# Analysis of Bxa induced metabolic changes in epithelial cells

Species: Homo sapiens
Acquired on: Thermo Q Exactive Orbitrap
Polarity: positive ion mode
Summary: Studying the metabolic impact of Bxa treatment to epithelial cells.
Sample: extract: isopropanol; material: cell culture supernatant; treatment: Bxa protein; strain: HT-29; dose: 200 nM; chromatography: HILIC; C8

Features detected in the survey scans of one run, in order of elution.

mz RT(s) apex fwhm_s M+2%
449.149 305 5.1e4 3 -
426.170 305 2.2e4 7 -
471.131 305 2.1e4 3 -
309.137 305 2.5e4 10 -
391.102 305 4.1e4 18 -
275.075 305 3.1e4 5 -
260.074 306 2.2e4 11 -
118.065 307 8.5e4 52 -
250.988 307 9.0e4 46 -
320.161 307 6.2e4 7 -
265.004 307 2.6e4 44 -
383.116 308 6.7e4 25 -
309.116 308 2.3e4 11 -
226.180 308 3.6e4 36 -
483.377 308 3.2e4 4 -
166.072 310 7.9e4 6 -
301.205 310 2.3e4 8 -
680.481 310 2.1e4 37 -
158.118 310 3.4e4 62 -
195.123 310 3.2e4 40 -
123.080 310 2.1e4 40 -
125.071 311 2.3e4 30 -
283.175 311 1.4e5 8 -
436.227 311 2.1e4 3 -
305.157 311 2.0e4 7 -
399.251 311 7.4e4 54 -
280.150 311 2.7e4 8 -
130.086 311 2.4e4 65 -
229.199 311 2.0e4 37 -
257.075 312 1.6e5 8 -
260.113 313 3.9e4 7 -
198.076 313 2.0e4 26 -
307.027 313 5.0e4 19 -
368.095 314 5.4e4 3 -
160.062 314 2.4e4 5 -
527.435 314 1.9e4 43 -
228.196 314 1.5e5 40 -
483.409 314 2.2e4 44 -
400.254 314 1.9e4 31 -
384.115 315 5.9e4 9 -
214.084 315 2.2e4 15 -
271.093 316 4.6e4 6 -
233.063 316 4.9e4 9 -
466.317 316 4.1e4 5 -
577.539 316 2.5e4 17 -
172.956 317 2.0e5 21 10
159.969 317 1.0e5 18 -
287.889 317 4.7e4 7 -
139.963 317 3.1e4 16 -
212.103 317 2.3e4 6 -
133.927 317 2.0e4 15 -
277.860 317 2.0e4 7 -
131.930 317 8.3e4 14 -
244.191 317 3.8e4 35 -
448.338 317 3.1e4 13 -
213.960 317 3.0e4 11 -
140.962 317 2.3e4 14 -
252.109 317 2.1e4 6 -
512.416 317 3.6e4 45 -
210.058 318 1.8e4 53 -
338.212 318 4.9e4 3 -
257.113 318 1.4e5 6 -
394.353 318 2.1e4 41 -
107.070 318 2.1e4 60 -
505.390 319 5.4e4 4 -
576.535 319 6.6e4 17 -
550.629 319 6.3e4 6 -
236.055 319 2.1e4 4 -
113.964 319 1.8e5 12 -
174.953 319 6.6e4 18 -
223.988 319 5.3e4 50 -
139.988 319 3.4e4 23 -
97.969 319 3.3e4 9 -
149.940 319 3.2e4 12 -
441.330 319 2.7e4 13 -
154.990 320 4.0e4 11 -
200.972 320 2.6e4 40 -
138.995 320 2.5e4 9 -
551.632 320 2.8e4 6 -
158.096 320 1.9e4 16 -
708.512 321 3.6e4 28 -
273.254 321 2.9e4 26 -
303.078 321 3.9e4 6 -
296.046 322 4.9e4 28 -
284.099 322 2.5e4 6 -
306.081 322 2.6e4 4 -
214.084 322 1.9e4 3 -
318.191 322 1.9e4 32 -
152.071 322 1.9e4 37 -
491.375 323 2.6e4 4 -
144.982 324 1.3e5 32 -
470.351 324 2.4e4 14 -
215.089 324 1.9e4 41 -
205.061 325 2.5e4 7 -
393.118 325 2.5e4 8 -
652.515 325 1.8e4 3 -
245.948 325 2.3e4 10 -
189.094 325 1.5e5 3 -
165.113 325 4.5e4 49 -
463.343 326 1.9e4 14 -
